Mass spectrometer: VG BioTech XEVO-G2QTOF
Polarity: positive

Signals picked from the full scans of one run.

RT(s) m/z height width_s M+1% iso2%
176 158.081 9.2e2 3 - -
176 379.045 5.3e2 1 - -
177 137.058 4.3e2 1 - -
177 169.977 5.7e2 2 - -
177 141.958 3.8e2 2 - -
177 103.053 3.8e2 1 - -
177 128.951 5.8e2 4 - -
177 180.079 5.3e2 4 - -
177 231.174 4.4e2 1 - -
178 171.995 4.0e2 1 - -
178 154.991 4.3e2 2 - -
178 110.019 3.6e2 1 - -
178 261.142 3.8e2 1 - -
179 263.104 5.1e2 1 - -
179 141.958 4.9e2 2 - -
179 182.985 5.2e2 1 15 -
179 263.100 5.8e2 1 - -
179 382.037 4.6e2 1 - -
179 116.070 3.6e2 1 - -
179 304.125 4.3e2 1 - -
179 179.111 6.5e2 2 16 -
179 127.040 3.8e2 1 - -
180 261.144 8.3e2 3 - -
180 169.977 5.5e2 3 - -
180 179.109 4.7e2 3 - -
180 127.038 4.1e2 2 - -
180 307.176 9.6e2 2 19 -
180 193.048 5.7e2 2 - -
180 154.991 4.5e2 1 - -
181 130.966 6.4e2 3 - -
181 111.020 4.4e2 1 - -
181 182.984 6.1e2 1 - -
181 263.138 7.5e2 1 - -
181 184.096 4.9e2 3 - -
182 341.136 7.0e2 1 - -
182 128.951 6.2e2 3 - -
182 208.064 5.8e2 1 - -
182 341.139 7.0e2 1 - -
182 171.992 3.5e2 2 - -
182 307.169 3.6e2 1 - -
182 208.068 1.0e3 1 - -
182 225.076 8.1e2 2 19 -
182 133.067 5.0e2 1 - -
183 210.090 3.9e2 3 - -
183 182.982 3.6e2 2 - -
183 162.063 4.9e2 2 - -
183 467.072 4.6e2 3 - -
183 411.103 4.2e2 2 - -
183 190.051 6.3e2 1 - -
183 203.122 3.8e2 1 - -
183 175.039 5.9e2 3 - -
183 234.097 4.7e2 2 - -
183 548.031 4.1e2 1 - -
184 185.123 8.3e2 3 - -
184 369.110 8.7e2 1 - -
184 136.113 4.8e2 1 - -
184 279.130 3.5e2 1 - -
184 381.143 6.6e2 1 - -
184 131.072 4.3e2 1 - -
184 204.119 4.0e2 2 - -
184 415.165 1.0e3 2 - -
184 381.138 7.2e2 2 - -
184 370.112 4.2e2 1 - -
184 138.128 9.0e2 2 - -
184 175.044 4.2e2 1 - -
184 862.227 5.0e2 1 - -
185 416.158 6.4e2 2 - -
185 114.092 4.2e2 1 - -
185 190.055 5.4e2 4 - -
185 162.059 3.5e2 1 - -
185 174.036 8.2e2 1 - -
185 253.121 4.4e2 1 - -
185 415.161 4.7e2 1 - -
185 817.188 3.9e2 1 - -
185 130.966 3.7e2 3 - -
186 249.086 9.1e2 3 15 -
186 498.175 5.8e2 1 - -
186 182.985 4.3e2 1 - -
186 189.049 8.6e2 4 - -
186 186.960 3.8e2 2 - -
186 209.063 9.3e2 1 - -
186 162.040 6.0e2 1 - -
186 239.049 6.5e2 2 - -
186 314.126 5.4e2 1 - -
186 162.035 3.9e2 1 - -
186 189.046 7.5e2 2 - -
186 422.016 7.2e2 1 - -
186 314.119 4.0e2 1 - -
186 368.103 3.9e2 1 - -
186 817.174 4.2e2 2 42 -
186 336.119 3.8e2 2 - -
187 502.983 5.0e2 2 - -
187 174.038 8.9e2 2 - -
187 498.169 7.1e2 1 35 -
187 817.162 3.7e2 1 - -
187 278.170 3.5e2 1 - -
187 422.027 9.0e2 3 - -
187 502.991 5.2e2 1 - -
189 451.114 5.3e2 2 - -
189 174.148 5.1e2 3 - -
189 351.104 3.8e2 4 - -
189 465.112 3.5e2 2 - -
189 138.056 4.6e2 2 - -
189 355.104 3.8e2 2 - -
190 128.950 4.8e2 1 - -
190 194.055 3.7e2 3 - -
190 369.118 9.3e2 1 - -
190 613.169 4.4e2 2 - -
190 465.103 4.7e2 3 - -
190 612.158 6.4e2 1 - -
190 166.087 5.5e2 2 - -
190 171.993 3.5e2 2 - -
191 1137.304 8.4e2 1 - -
191 141.958 3.8e2 0 - -
191 757.228 9.5e2 1 - -
191 154.990 4.5e2 5 - -
191 225.077 4.2e2 1 - -
191 465.109 3.5e2 1 - -
191 277.163 4.8e2 1 - -
192 130.967 7.5e2 6 - -
192 160.074 4.4e2 1 - -
192 182.981 4.7e2 1 - -
192 277.167 3.5e2 1 - -
193 128.951 6.7e2 4 - -
193 220.103 4.4e2 2 18 -
193 154.991 5.1e2 3 - -
194 186.957 9.1e2 7 - -
194 182.985 6.4e2 4 - -
194 193.051 4.0e2 2 - -
195 308.175 5.4e2 1 - -
195 351.113 4.1e2 1 25 -
195 458.051 6.4e2 2 - -
195 443.095 9.8e2 2 23 18
195 422.136 9.6e2 1 34 -
195 208.068 4.2e2 1 - -
195 243.086 4.0e2 1 - -
195 422.028 3.6e2 1 - -
195 459.058 3.5e2 2 - -
196 211.058 6.5e2 1 - -
196 427.122 5.9e2 1 - -
196 459.063 3.8e2 1 - -
196 597.168 6.8e2 1 - -
196 351.108 3.8e2 1 - -
196 211.063 4.6e2 2 - -
196 794.137 4.5e2 1 - -
197 1137.326 6.4e2 1 - -
197 744.225 5.4e2 2 - -
197 141.960 3.5e2 2 - -
197 251.090 3.9e2 1 - -
197 129.054 3.9e2 1 - -
197 648.077 4.7e2 1 - -
197 208.071 3.5e2 1 - -
197 579.168 9.8e2 1 - -
197 310.164 7.2e2 2 - -
197 411.123 3.8e2 2 - -
197 353.137 3.5e2 2 - -
197 579.174 9.2e2 3 40 -
197 1482.430 4.2e2 2 - -
197 1481.445 7.8e2 2 - -
197 598.186 4.9e2 1 - -
197 310.168 4.8e2 1 - -
197 648.079 4.2e2 3 - -
197 1138.312 7.4e2 1 - -
197 155.068 6.7e2 1 - -
197 284.113 4.7e2 1 - -
198 130.964 3.5e2 1 - -
198 140.072 3.9e2 1 - -
198 1137.300 1.0e3 2 - -
198 794.147 3.6e2 2 - -
198 435.129 6.1e2 1 - -
198 279.094 4.6e2 1 - -
198 795.140 3.5e2 3 - -
199 289.066 4.0e2 0 - -
199 887.276 5.4e2 1 - -
199 110.020 3.9e2 1 - -
199 649.088 3.7e2 1 - -
199 435.118 8.8e2 1 - -
199 598.176 3.8e2 1 - -
199 289.069 4.0e2 2 - -
199 341.139 4.0e2 1 - -
200 521.206 5.4e2 2 - -
200 171.993 3.8e2 1 - -
200 179.069 4.5e2 2 - -
200 131.046 4.3e2 1 - -
200 186.957 8.0e2 4 - -
200 163.073 7.0e2 1 - -
200 597.167 3.6e2 1 - -
201 163.076 7.7e2 3 13 -
201 425.085 6.8e2 1 - -
201 341.143 6.0e2 2 - -
201 293.116 9.5e2 2 - -
201 236.133 4.2e2 2 - -
201 521.207 5.2e2 1 - -
201 369.119 8.3e2 4 - -
201 110.019 4.9e2 1 - -
202 409.110 6.1e2 1 - -
202 176.043 6.9e2 2 - -
202 141.959 3.6e2 4 - -
202 131.050 6.4e2 1 - -
202 111.020 3.9e2 0 - -
202 387.126 4.4e2 1 - -
202 409.111 7.0e2 2 - -
203 325.116 4.7e2 1 - -
203 177.055 6.3e2 2 - -
203 325.111 5.3e2 2 - -
203 664.113 5.0e2 2 - -
203 665.118 6.1e2 2 - -
203 386.120 7.3e2 3 - -
203 311.129 5.7e2 1 - -
203 154.992 4.4e2 1 - -
203 610.211 6.6e2 1 - -
203 665.109 3.8e2 1 - -
203 131.047 3.8e2 1 - -
203 287.053 3.6e2 1 - -
203 596.170 7.2e2 2 - -
204 182.985 5.9e2 4 - -
204 308.113 7.9e2 2 - -
204 425.081 7.1e2 2 - -
204 116.071 3.6e2 1 - -
204 441.043 8.8e2 1 - -
204 538.192 6.4e2 1 - -
204 450.114 4.1e2 2 41 -
204 171.993 4.5e2 1 - -
204 341.139 4.0e2 1 - -
204 440.035 7.5e2 1 - -
205 226.079 4.2e2 2 - -
205 169.977 7.9e2 2 - -
205 207.139 9.5e2 3 - -
205 175.149 3.9e2 1 - -
205 1260.363 4.7e2 3 - -
206 1259.328 7.3e2 1 - -
206 226.083 3.8e2 1 - -
207 189.126 3.5e2 2 - -
207 175.116 4.5e2 1 - -
207 209.153 6.6e2 2 - -
207 343.117 3.7e2 1 - -
207 154.990 4.0e2 1 - -
207 182.063 8.9e2 2 - -
207 155.072 7.5e2 1 - -
207 741.225 5.4e2 2 - -
207 211.061 3.6e2 1 - -
208 119.050 4.9e2 1 - -
208 323.127 3.9e2 1 - -
208 155.070 8.6e2 2 - -
208 303.049 6.7e2 1 - -
208 95.049 4.6e2 1 - -
208 123.045 4.7e2 1 - -
208 166.059 3.7e2 3 - -
208 167.142 4.6e2 1 - -
208 448.102 3.9e2 1 - -
208 422.167 9.1e2 2 - -
208 323.131 4.8e2 2 - -
208 175.040 1.0e3 3 - -
208 209.155 9.9e2 2 22 -
208 175.074 5.8e2 2 - -
208 450.197 5.4e2 1 - -
208 595.173 4.3e2 2 - -
208 187.077 4.3e2 3 - -
208 311.129 4.0e2 2 - -
208 226.080 1.0e3 3 - -
208 450.200 7.4e2 2 - -
208 459.063 5.5e2 1 - -
208 301.035 3.8e2 3 - -
208 243.086 4.0e2 2 - -
209 444.100 4.5e2 2 - -
209 741.214 3.6e2 1 - -
209 425.086 4.6e2 2 - -
209 613.169 9.6e2 3 - -
209 369.116 5.4e2 1 - -
209 175.077 6.6e2 1 - -
209 538.195 3.6e2 2 - -
209 1359.353 7.0e2 2 60 -
209 451.115 5.2e2 2 - -
209 459.055 4.7e2 1 - -
209 208.070 9.4e2 2 - -
209 323.128 4.8e2 1 - -
209 397.160 4.6e2 1 - -
209 154.991 4.5e2 2 - -
209 404.157 4.0e2 1 - -
210 1359.378 4.8e2 1 - -
210 154.994 4.0e2 1 - -
210 325.136 3.9e2 1 - -
210 155.073 3.5e2 1 - -
210 208.068 8.6e2 2 - -
210 224.068 5.9e2 2 - -
210 177.079 6.3e2 1 - -
210 397.173 6.2e2 1 - -
211 169.978 8.5e2 2 - -
211 400.128 5.8e2 1 - -
211 1257.370 5.7e2 1 - -
211 397.165 5.2e2 2 - -
211 161.080 8.5e2 2 - -
211 177.056 6.7e2 3 - -
211 269.062 3.5e2 1 - -
211 219.062 8.4e2 1 - -
211 355.120 6.9e2 5 - -
211 612.174 3.9e2 1 - -
212 757.224 4.8e2 2 - -
212 323.131 4.3e2 1 - -
212 250.072 4.5e2 1 - -
212 141.960 3.8e2 1 - -
212 382.098 3.7e2 1 - -
212 268.084 6.3e2 1 - -
212 189.125 7.6e2 1 24 -
212 503.194 5.9e2 1 - -
212 341.136 3.8e2 1 - -
212 311.130 9.7e2 1 - -
212 189.128 7.9e2 2 23 -
213 225.149 8.0e2 1 - -
213 149.096 7.1e2 2 - -
213 233.080 5.5e2 1 - -
213 355.115 3.8e2 1 - -
213 191.143 8.7e2 2 - -
213 135.116 5.7e2 1 - -
213 268.084 5.5e2 1 - -
213 161.133 5.1e2 3 - -
213 182.989 4.2e2 1 - -
213 323.134 3.7e2 2 - -
213 215.074 4.8e2 1 - -
213 163.114 3.6e2 2 - -
213 503.190 4.9e2 1 - -
213 182.986 6.2e2 5 - -
213 135.118 3.8e2 1 - -
213 425.160 6.3e2 1 - -
213 169.977 5.4e2 3 - -
213 465.097 4.5e2 2 - -
213 250.075 3.6e2 1 - -
213 581.145 3.6e2 1 - -
214 1181.271 6.7e2 1 - -
214 1183.296 3.7e2 1 31 -
214 303.051 1.0e3 3 15 -
214 151.111 3.8e2 1 - -
214 1342.832 3.5e2 1 - -
214 181.085 4.0e2 1 - -
214 237.073 7.2e2 1 - -
214 449.104 5.3e2 1 - -
215 1376.384 3.7e2 1 - -
215 1360.318 3.6e2 1 - -
215 1361.347 4.9e2 3 52 31
215 209.151 3.6e2 1 - -
215 698.637 5.2e2 1 - -
215 433.112 4.3e2 1 - -
215 699.639 3.8e2 1 - -
215 493.155 4.3e2 2 - -
215 843.210 3.6e2 3 - -
215 141.958 3.6e2 2 - -
215 339.107 1.0e3 2 - -
215 1359.344 9.2e2 3 - -
216 1373.372 8.5e2 1 - -
216 321.097 8.2e2 4 - -
216 1182.275 5.9e2 2 - -
216 219.104 3.8e2 1 - -
216 1182.299 9.5e2 3 40 -
216 1347.395 6.1e2 1 - -
216 1360.359 5.1e2 2 - -
216 617.607 3.6e2 2 - -
216 1181.326 5.2e2 1 - -
216 181.086 3.9e2 2 - -
216 154.989 5.0e2 5 - -
216 161.080 4.9e2 0 - -
216 197.119 4.0e2 1 - -
217 1182.289 4.2e2 1 - -
217 111.020 3.5e2 1 - -
217 1376.353 5.5e2 0 36 -
217 147.044 4.1e2 2 - -
217 169.977 6.5e2 7 - -
217 321.093 7.0e2 1 - -
217 647.197 4.0e2 2 - -
217 449.105 3.6e2 1 - -
217 177.055 4.5e2 1 - -
217 1376.370 4.1e2 1 - -
217 161.083 3.9e2 1 - -
217 141.959 3.8e2 2 - -
217 1095.310 4.2e2 1 - -
218 1346.387 9.3e2 1 21 -
218 161.080 3.6e2 1 - -
218 208.068 5.4e2 1 - -
218 182.989 4.5e2 1 - -
218 130.967 6.1e2 3 - -
218 191.143 4.1e2 3 - -
218 354.119 8.5e2 2 - -
219 209.154 7.0e2 3 - -
219 355.123 6.2e2 1 - -
219 608.163 4.6e2 2 46 14
219 325.052 6.4e2 2 - -
220 163.041 5.1e2 3 - -
220 325.057 9.2e2 3 - -
220 326.061 6.0e2 1 - -
220 193.049 5.1e2 4 - -
220 273.078 4.1e2 1 - -
221 209.045 5.4e2 3 - -
221 325.050 6.1e2 1 - -
221 1344.325 4.6e2 1 - -
221 218.105 4.6e2 1 - -
221 1344.355 5.8e2 1 - -
222 104.035 6.1e2 1 - -
222 154.086 3.7e2 1 - -
222 272.531 3.9e2 1 - -
222 598.175 6.4e2 2 - -
222 218.101 5.2e2 1 - -
